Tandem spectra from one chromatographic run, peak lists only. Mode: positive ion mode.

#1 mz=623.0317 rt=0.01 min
(623.032,94)|(558.016,23)|(540.006,100)|(478.979,10)|(477.990,27)|(476.000,15)|(457.985,11)|(455.985,14)|(415.971,24)|(413.976,17)|(393.970,23)|(353.959,9)|(351.959,11)|(331.952,11)|(289.939,12)|(269.932,7)|(248.982,7)|(125.993,8)

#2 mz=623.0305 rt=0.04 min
(623.032,100)|(558.017,43)|(541.008,18)|(540.006,91)|(477.990,29)|(475.994,28)|(457.979,17)|(455.985,29)|(415.973,18)|(413.978,10)|(411.983,8)|(393.968,16)|(391.977,13)|(373.956,10)|(331.952,10)|(290.926,12)|(289.944,12)|(274.931,10)

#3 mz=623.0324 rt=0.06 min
(623.033,100)|(558.014,31)|(541.009,11)|(540.005,76)|(477.991,31)|(475.994,26)|(457.979,8)|(455.986,25)|(415.974,24)|(413.974,10)|(393.970,27)|(391.968,7)|(373.960,12)|(353.962,12)|(351.962,11)|(348.933,7)|(331.952,14)|(291.936,7)

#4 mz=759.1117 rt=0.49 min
(624.034,5)|(623.107,4)|(623.032,14)|(622.029,100)|(620.042,6)|(416.734,5)|(226.159,4)|(139.095,5)|(138.092,26)|(122.069,4)|(121.065,41)

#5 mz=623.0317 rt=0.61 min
(623.030,100)|(558.019,24)|(541.008,12)|(540.009,76)|(477.991,29)|(475.991,14)|(457.984,9)|(455.983,12)|(416.962,9)|(415.968,16)|(413.976,14)|(393.973,9)|(373.964,9)|(354.934,8)|(351.959,9)|(331.963,9)|(291.943,7)|(269.937,11)

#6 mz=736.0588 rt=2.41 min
(645.998,9)|(645.015,9)|(644.236,7)|(644.010,100)|(643.868,16)|(622.029,7)|(608.877,7)|(595.836,7)|(571.740,8)|(568.940,12)|(538.855,11)|(476.940,9)|(446.006,7)|(436.826,10)|(407.955,9)|(403.107,10)|(303.905,9)|(115.037,15)

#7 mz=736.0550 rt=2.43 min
(715.991,10)|(677.993,10)|(654.967,11)|(644.007,100)|(634.225,8)|(581.962,8)|(551.849,7)|(506.063,8)|(494.843,8)|(384.832,9)|(306.848,9)|(274.089,8)|(215.074,9)|(194.078,9)|(161.020,8)|(135.008,13)|(127.088,9)|(115.034,20)

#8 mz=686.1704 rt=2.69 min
(650.092,14)|(623.061,12)|(623.006,14)|(621.935,12)|(562.090,14)|(560.837,13)|(498.143,14)|(477.092,25)|(476.095,100)|(475.096,15)|(462.217,13)|(460.070,16)|(374.167,15)|(357.169,15)|(284.953,18)|(278.096,13)|(227.106,12)|(182.079,12)

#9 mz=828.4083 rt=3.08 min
(828.410,31)|(588.269,16)|(587.270,31)|(569.232,13)|(489.210,32)|(488.195,100)|(470.185,17)|(453.187,20)|(438.286,16)|(343.224,13)|(341.218,27)|(341.141,28)|(307.088,13)|(259.088,18)|(247.118,13)|(242.145,31)|(214.159,13)|(155.110,13)

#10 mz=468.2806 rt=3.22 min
(369.212,16)|(353.218,18)|(325.220,37)|(291.073,15)|(254.148,100)|(235.104,15)|(231.053,16)|(226.154,36)|(197.131,18)|(169.132,26)|(155.082,100)|(150.078,18)|(147.112,16)|(147.057,17)|(139.099,18)|(133.011,16)|(131.051,16)|(116.071,21)

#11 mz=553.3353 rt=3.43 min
(553.330,13)|(440.246,20)|(348.125,10)|(326.172,15)|(325.185,13)|(310.154,11)|(309.149,10)|(307.172,10)|(239.108,9)|(229.154,100)|(227.105,16)|(213.108,15)|(212.148,10)|(212.105,32)|(211.148,16)|(184.106,14)|(167.084,18)|(116.071,12)

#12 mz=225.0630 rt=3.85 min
(202.081,10)|(197.070,12)|(183.051,13)|(179.064,28)|(178.031,100)|(173.023,13)|(168.073,12)|(160.024,10)|(156.069,11)|(152.047,17)|(150.039,24)|(145.072,12)|(137.006,12)|(120.045,53)|(117.055,19)|(107.048,12)|(91.054,13)|(90.904,12)

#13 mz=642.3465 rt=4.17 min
(602.350,36)|(556.148,45)|(515.226,32)|(510.315,34)|(456.193,32)|(443.311,36)|(428.314,42)|(367.194,34)|(356.107,35)|(303.077,36)|(300.154,100)|(273.191,34)|(258.124,32)|(213.096,41)|(203.101,32)|(181.082,38)|(169.043,39)|(86.098,34)

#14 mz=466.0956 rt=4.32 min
(425.119,5)|(388.075,5)|(318.939,6)|(316.940,5)|(301.112,5)|(295.013,6)|(283.043,6)|(260.040,5)|(246.062,44)|(246.018,7)|(245.044,6)|(245.016,7)|(244.022,19)|(243.020,100)|(236.096,5)|(144.062,5)|(141.109,8)|(113.108,5)

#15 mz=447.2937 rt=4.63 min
(447.294,100)|(445.166,12)|(399.062,13)|(328.107,20)|(293.090,12)|(285.087,13)|(275.869,13)|(272.830,13)|(241.079,14)|(228.885,17)|(202.107,12)|(197.075,15)|(182.089,12)|(181.985,13)|(172.994,13)|(135.121,16)|(122.060,13)|(97.060,13)

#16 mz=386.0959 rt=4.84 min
(386.096,100)|(384.079,16)|(371.070,21)|(360.102,14)|(358.102,13)|(340.930,13)|(285.947,13)|(267.058,14)|(246.926,15)|(239.923,13)|(238.098,13)|(223.087,22)|(221.076,16)|(211.094,13)|(211.047,14)|(204.139,16)|(145.109,16)|(84.080,14)

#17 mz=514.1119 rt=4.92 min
(386.956,17)|(380.080,30)|(379.073,32)|(350.060,25)|(349.061,39)|(348.055,100)|(338.098,19)|(321.061,45)|(320.061,84)|(315.085,18)|(294.252,22)|(230.766,19)|(212.064,18)|(187.058,17)|(165.056,27)|(131.006,19)|(115.072,18)|(96.923,17)

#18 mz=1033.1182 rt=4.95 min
(977.062,6)|(943.986,7)|(713.047,8)|(711.056,23)|(710.930,6)|(710.059,29)|(709.057,100)|(708.107,9)|(707.100,7)|(706.109,26)|(587.068,10)|(574.023,6)|(405.001,6)|(403.012,7)|(385.002,13)|(369.212,8)|(347.059,8)|(344.100,11)

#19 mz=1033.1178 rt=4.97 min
(937.219,7)|(712.053,9)|(711.229,9)|(711.058,42)|(710.054,45)|(709.060,100)|(708.129,8)|(707.229,11)|(707.116,9)|(706.105,19)|(685.248,7)|(403.003,7)|(385.006,15)|(370.029,13)|(344.097,10)|(326.172,7)|(311.128,8)|(151.012,7)

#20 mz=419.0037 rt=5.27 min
(332.981,21)|(320.998,58)|(320.927,10)|(319.002,12)|(308.019,12)|(307.018,31)|(301.010,23)|(293.003,18)|(290.004,14)|(289.008,100)|(276.932,16)|(253.067,11)|(238.055,11)|(191.977,12)|(172.963,10)|(146.063,11)|(131.001,10)|(73.922,10)

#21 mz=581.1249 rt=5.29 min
(563.123,21)|(486.280,11)|(445.183,11)|(437.140,16)|(420.074,17)|(398.098,16)|(350.067,10)|(336.109,17)|(325.069,22)|(321.198,11)|(304.117,12)|(270.965,10)|(259.155,13)|(258.149,100)|(231.915,13)|(222.886,12)|(171.104,10)|(149.028,14)

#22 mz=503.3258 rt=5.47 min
(436.290,4)|(431.252,4)|(400.898,3)|(371.258,4)|(295.071,4)|(261.205,4)|(261.167,17)|(260.163,68)|(259.129,5)|(245.175,14)|(244.170,100)|(242.153,14)|(228.134,4)|(222.023,3)|(186.094,4)|(172.086,4)|(168.010,4)|(93.072,4)

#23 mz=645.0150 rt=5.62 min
(602.019,9)|(567.101,10)|(516.938,11)|(425.115,12)|(410.166,10)|(409.159,42)|(340.255,9)|(336.011,11)|(285.178,9)|(261.167,20)|(260.164,100)|(257.179,11)|(256.119,9)|(222.886,9)|(216.121,9)|(180.099,12)|(169.020,10)|(143.104,11)

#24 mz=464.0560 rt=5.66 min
(464.057,100)|(444.190,6)|(387.105,6)|(368.147,7)|(345.116,6)|(345.018,10)|(312.041,6)|(309.108,7)|(305.102,7)|(288.049,6)|(260.901,6)|(217.151,6)|(217.042,30)|(195.098,6)|(190.035,6)|(186.991,6)|(154.064,6)|(125.932,6)

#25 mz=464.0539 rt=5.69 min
(464.055,100)|(345.021,12)|(308.224,7)|(305.081,8)|(282.926,7)|(270.079,8)|(264.276,7)|(219.984,7)|(217.041,18)|(215.037,7)|(202.031,7)|(190.028,7)|(167.056,7)|(123.123,9)|(121.847,7)|(102.094,7)|(99.925,7)|(58.076,7)

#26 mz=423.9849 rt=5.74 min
(369.147,17)|(333.987,29)|(332.983,23)|(322.000,19)|(321.001,100)|(317.018,14)|(312.968,16)|(307.019,40)|(291.008,15)|(289.008,100)|(286.988,15)|(274.995,16)|(267.944,17)|(247.114,16)|(232.963,31)|(221.071,15)|(173.967,24)|(121.083,14)

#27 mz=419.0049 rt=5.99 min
(333.988,15)|(321.033,18)|(320.998,100)|(319.000,24)|(307.020,56)|(301.015,13)|(289.009,59)|(287.010,14)|(259.028,14)|(251.970,21)|(234.115,12)|(209.982,11)|(203.968,13)|(169.009,12)|(168.984,11)|(157.940,12)|(146.061,17)|(131.003,15)

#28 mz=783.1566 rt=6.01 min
(693.028,5)|(573.019,5)|(509.243,5)|(464.185,6)|(404.071,21)|(403.073,53)|(381.210,5)|(373.047,6)|(372.105,4)|(372.051,41)|(371.110,9)|(371.046,100)|(236.881,4)|(224.766,5)|(184.085,5)|(174.987,5)|(151.005,5)|(124.999,4)

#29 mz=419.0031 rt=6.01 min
(333.988,15)|(332.981,21)|(322.003,34)|(320.999,100)|(308.020,28)|(307.023,52)|(294.935,17)|(291.015,27)|(290.012,18)|(289.007,72)|(277.940,23)|(271.047,12)|(265.931,13)|(230.026,21)|(215.967,14)|(208.982,13)|(206.944,21)|(136.022,12)

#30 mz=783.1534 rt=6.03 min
(689.041,8)|(506.008,10)|(493.248,11)|(425.996,8)|(404.137,9)|(404.083,15)|(403.162,9)|(403.073,74)|(373.113,8)|(373.046,8)|(372.045,44)|(371.094,9)|(371.047,100)|(311.142,8)|(184.075,10)|(177.020,10)|(149.016,8)|(121.008,9)

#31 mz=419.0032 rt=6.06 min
(333.985,17)|(332.983,13)|(322.002,18)|(320.997,100)|(319.000,14)|(307.019,18)|(301.007,13)|(293.008,20)|(290.007,18)|(289.008,72)|(276.927,23)|(248.985,14)|(234.994,11)|(232.967,14)|(201.014,11)|(191.975,14)|(131.002,11)|(102.094,11)

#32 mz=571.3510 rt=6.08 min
(554.166,7)|(487.235,7)|(481.220,6)|(473.100,7)|(453.195,7)|(437.190,14)|(436.933,7)|(349.059,6)|(321.008,6)|(302.170,6)|(287.180,27)|(286.179,100)|(281.143,8)|(211.049,7)|(206.831,7)|(175.124,8)|(172.078,6)|(110.073,6)

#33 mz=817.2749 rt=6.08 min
(733.068,5)|(728.994,5)|(626.194,6)|(570.015,6)|(439.247,5)|(439.187,6)|(438.195,37)|(437.191,100)|(404.073,9)|(403.071,19)|(372.053,9)|(371.044,13)|(287.057,6)|(267.124,5)|(184.073,13)|(182.951,5)|(99.048,5)|(82.944,4)

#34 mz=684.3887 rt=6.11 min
(596.058,2)|(572.391,3)|(438.195,9)|(437.192,9)|(274.273,2)|(272.198,3)|(272.168,4)|(271.187,21)|(270.185,100)|(269.171,11)|(268.217,4)|(268.170,50)|(268.127,3)|(258.104,2)|(206.077,3)|(144.145,2)|(112.060,2)|(107.087,2)

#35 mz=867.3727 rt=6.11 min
(646.048,3)|(611.326,3)|(492.197,3)|(455.171,17)|(454.169,43)|(453.167,100)|(452.786,4)|(451.395,3)|(439.189,3)|(438.202,4)|(437.192,19)|(436.805,3)|(412.261,3)|(399.280,3)|(393.194,3)|(340.914,3)|(333.780,3)|(300.108,3)

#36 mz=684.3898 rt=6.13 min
(652.156,8)|(604.997,7)|(438.198,12)|(437.191,20)|(349.067,15)|(272.189,13)|(271.187,32)|(270.229,15)|(270.184,100)|(269.778,8)|(269.174,22)|(268.170,90)|(168.013,9)|(144.047,9)|(138.933,9)|(123.117,9)|(115.961,8)|(68.923,8)

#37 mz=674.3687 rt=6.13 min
(609.430,5)|(554.691,5)|(551.050,5)|(527.700,5)|(437.191,18)|(350.104,5)|(261.170,7)|(260.164,100)|(260.075,5)|(258.279,6)|(258.150,11)|(240.268,5)|(199.019,6)|(197.046,6)|(151.147,6)|(145.056,5)|(141.132,5)|(135.110,7)

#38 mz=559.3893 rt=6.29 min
(359.890,3)|(349.056,4)|(336.776,3)|(292.159,3)|(291.201,3)|(291.133,3)|(289.244,3)|(289.198,18)|(288.195,85)|(275.216,3)|(274.209,3)|(273.203,15)|(272.200,100)|(271.191,10)|(270.235,4)|(270.185,46)|(159.068,3)|(102.092,4)

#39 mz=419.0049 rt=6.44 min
(334.991,19)|(334.965,14)|(333.995,26)|(332.984,30)|(322.003,18)|(320.999,89)|(319.002,22)|(307.018,46)|(301.010,18)|(294.938,23)|(289.008,100)|(277.937,20)|(249.972,17)|(232.952,21)|(217.003,15)|(146.058,20)|(136.022,15)|(112.897,16)

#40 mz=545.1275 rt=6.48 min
(387.084,3)|(386.127,4)|(386.080,8)|(385.085,19)|(384.080,100)|(383.713,3)|(368.109,5)|(351.107,4)|(351.061,5)|(350.064,16)|(349.063,48)|(300.291,4)|(254.017,4)|(222.237,4)|(221.076,7)|(184.075,8)|(162.053,6)|(137.007,4)

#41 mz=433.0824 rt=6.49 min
(371.042,52)|(370.086,12)|(370.036,100)|(344.049,18)|(342.042,39)|(323.021,13)|(313.267,12)|(305.007,15)|(302.876,11)|(276.930,11)|(266.121,11)|(222.943,11)|(222.086,11)|(194.993,11)|(169.082,12)|(163.143,13)|(133.064,19)|(113.057,12)

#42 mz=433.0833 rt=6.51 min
(401.053,12)|(387.041,10)|(373.075,9)|(371.042,15)|(370.038,100)|(355.090,9)|(342.043,32)|(320.955,8)|(305.006,14)|(275.044,7)|(266.962,10)|(252.007,11)|(234.891,7)|(227.075,9)|(211.089,9)|(148.168,9)|(133.066,8)|(102.092,8)

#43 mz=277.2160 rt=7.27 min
(230.115,12)|(203.083,11)|(202.084,46)|(188.069,55)|(184.069,11)|(176.063,38)|(175.062,100)|(174.054,12)|(161.046,19)|(160.079,12)|(159.074,12)|(148.074,11)|(147.067,22)|(146.059,16)|(135.080,11)|(111.098,11)|(109.067,10)|(95.048,10)

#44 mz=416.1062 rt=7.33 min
(386.087,9)|(385.083,24)|(384.080,100)|(366.070,5)|(338.091,8)|(320.998,13)|(289.007,12)|(266.048,10)|(265.043,40)|(249.082,5)|(248.080,10)|(243.080,5)|(237.046,8)|(234.071,4)|(233.069,4)|(222.075,9)|(221.071,35)|(137.007,7)

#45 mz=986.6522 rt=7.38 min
(527.317,9)|(484.332,9)|(483.329,26)|(482.325,100)|(482.267,6)|(479.347,5)|(479.231,7)|(465.317,12)|(464.312,30)|(423.202,5)|(342.305,8)|(341.303,51)|(340.679,5)|(310.313,5)|(290.679,6)|(198.051,6)|(178.029,6)|(168.065,5)

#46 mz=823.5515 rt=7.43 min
(781.540,4)|(666.379,4)|(529.321,11)|(528.322,61)|(527.374,12)|(527.318,100)|(426.410,4)|(357.185,7)|(335.245,4)|(329.162,4)|(288.098,4)|(202.008,4)|(197.912,4)|(185.065,4)|(184.073,9)|(163.039,4)|(125.010,5)|(116.072,4)

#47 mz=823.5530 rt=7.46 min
(787.153,11)|(692.175,9)|(640.607,9)|(541.035,9)|(529.317,13)|(528.329,23)|(527.316,100)|(438.206,12)|(379.178,10)|(357.189,12)|(320.090,9)|(280.234,12)|(186.073,9)|(185.091,11)|(184.073,25)|(177.115,9)|(167.110,9)|(75.044,11)

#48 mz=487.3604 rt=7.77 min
(487.361,100)|(469.312,9)|(453.073,13)|(437.208,9)|(401.324,10)|(378.988,10)|(349.137,11)|(311.268,8)|(267.969,9)|(254.013,8)|(249.067,9)|(215.079,9)|(190.963,13)|(182.043,9)|(147.013,10)|(146.024,8)|(130.074,9)|(111.037,10)

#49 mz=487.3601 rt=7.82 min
(487.361,100)|(424.328,11)|(399.232,11)|(386.213,8)|(384.212,9)|(384.169,10)|(322.321,8)|(301.129,10)|(264.169,9)|(260.942,11)|(239.089,9)|(219.171,9)|(219.086,11)|(211.089,11)|(199.150,9)|(195.059,8)|(142.069,13)|(122.106,11)

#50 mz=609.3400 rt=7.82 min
(609.342,100)|(575.287,8)|(573.290,10)|(573.194,10)|(533.093,10)|(467.366,8)|(429.178,11)|(350.070,8)|(349.058,21)|(288.136,9)|(260.167,35)|(242.222,8)|(233.116,7)|(184.074,10)|(177.131,9)|(142.949,9)|(110.069,7)|(104.104,8)

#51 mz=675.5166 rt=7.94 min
(449.206,12)|(407.308,14)|(397.320,10)|(377.268,50)|(325.240,9)|(323.251,9)|(322.280,11)|(322.242,37)|(321.241,100)|(321.194,10)|(319.263,16)|(286.075,12)|(198.856,9)|(198.097,12)|(186.076,9)|(149.011,12)|(131.006,11)|(96.089,9)

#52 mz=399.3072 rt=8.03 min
(399.304,100)|(379.314,8)|(367.156,9)|(327.081,11)|(264.272,17)|(252.139,10)|(245.195,10)|(228.035,9)|(217.104,10)|(213.058,11)|(185.079,8)|(184.076,14)|(161.126,9)|(130.011,11)|(121.103,8)|(115.091,11)|(82.032,9)|(81.070,11)

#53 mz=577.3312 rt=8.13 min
(575.415,15)|(532.336,15)|(519.259,28)|(408.205,31)|(407.204,77)|(384.082,24)|(380.209,13)|(380.171,24)|(379.170,100)|(377.257,14)|(272.246,14)|(235.760,14)|(233.113,26)|(221.083,15)|(184.076,21)|(151.039,16)|(133.061,16)|(104.995,16)

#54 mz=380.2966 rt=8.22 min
(380.295,100)|(293.254,8)|(258.865,9)|(256.178,11)|(255.232,11)|(251.043,8)|(242.155,17)|(240.869,9)|(188.079,11)|(186.094,11)|(184.074,15)|(182.077,8)|(173.083,9)|(172.076,32)|(160.078,11)|(159.068,30)|(152.197,8)|(125.001,9)

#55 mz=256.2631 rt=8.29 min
(256.260,100)|(188.070,20)|(187.053,10)|(186.056,29)|(176.075,12)|(175.067,43)|(172.166,12)|(155.070,11)|(147.065,26)|(146.061,13)|(125.099,11)|(123.084,12)|(116.110,31)|(109.098,10)|(103.103,12)|(96.091,13)|(93.058,17)|(88.077,13)

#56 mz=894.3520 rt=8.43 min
(894.348,100)|(892.352,34)|(891.342,22)|(890.356,14)|(839.656,11)|(835.331,10)|(763.508,10)|(725.559,10)|(587.235,9)|(562.515,17)|(509.171,10)|(479.400,10)|(461.354,10)|(353.276,17)|(234.255,11)|(210.005,10)|(207.995,10)|(204.099,13)

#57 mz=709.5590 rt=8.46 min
(707.433,3)|(382.651,3)|(381.289,5)|(380.285,31)|(379.282,92)|(378.339,3)|(378.300,5)|(376.269,3)|(355.277,4)|(354.268,21)|(353.266,100)|(351.260,3)|(350.275,5)|(289.017,3)|(278.215,3)|(256.265,3)|(184.071,6)|(121.100,3)

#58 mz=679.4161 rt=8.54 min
(679.416,100)|(677.395,13)|(608.396,17)|(551.327,19)|(495.263,27)|(487.095,13)|(435.776,12)|(380.282,21)|(379.282,31)|(353.271,22)|(326.219,24)|(325.216,67)|(282.140,13)|(266.280,15)|(255.159,15)|(184.073,28)|(168.005,13)|(113.110,13)

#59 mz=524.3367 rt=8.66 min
(478.373,10)|(426.407,11)|(417.225,10)|(383.335,11)|(357.214,11)|(352.358,14)|(342.292,12)|(339.283,9)|(289.198,22)|(288.194,100)|(269.152,10)|(269.096,9)|(257.270,10)|(241.159,10)|(173.083,14)|(165.097,10)|(161.010,15)|(145.104,9)

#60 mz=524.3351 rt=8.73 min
(524.332,15)|(484.336,12)|(394.394,11)|(337.978,11)|(326.216,11)|(325.853,13)|(292.237,11)|(292.064,11)|(291.113,11)|(289.201,28)|(288.234,20)|(288.195,100)|(270.177,12)|(265.276,12)|(140.067,12)|(102.094,14)|(87.093,12)|(82.086,11)

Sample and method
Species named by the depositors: Homo sapiens
Acquired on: maXis
Preparation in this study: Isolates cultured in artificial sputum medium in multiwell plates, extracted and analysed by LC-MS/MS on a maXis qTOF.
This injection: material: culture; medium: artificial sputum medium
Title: CF Strains ASM Media
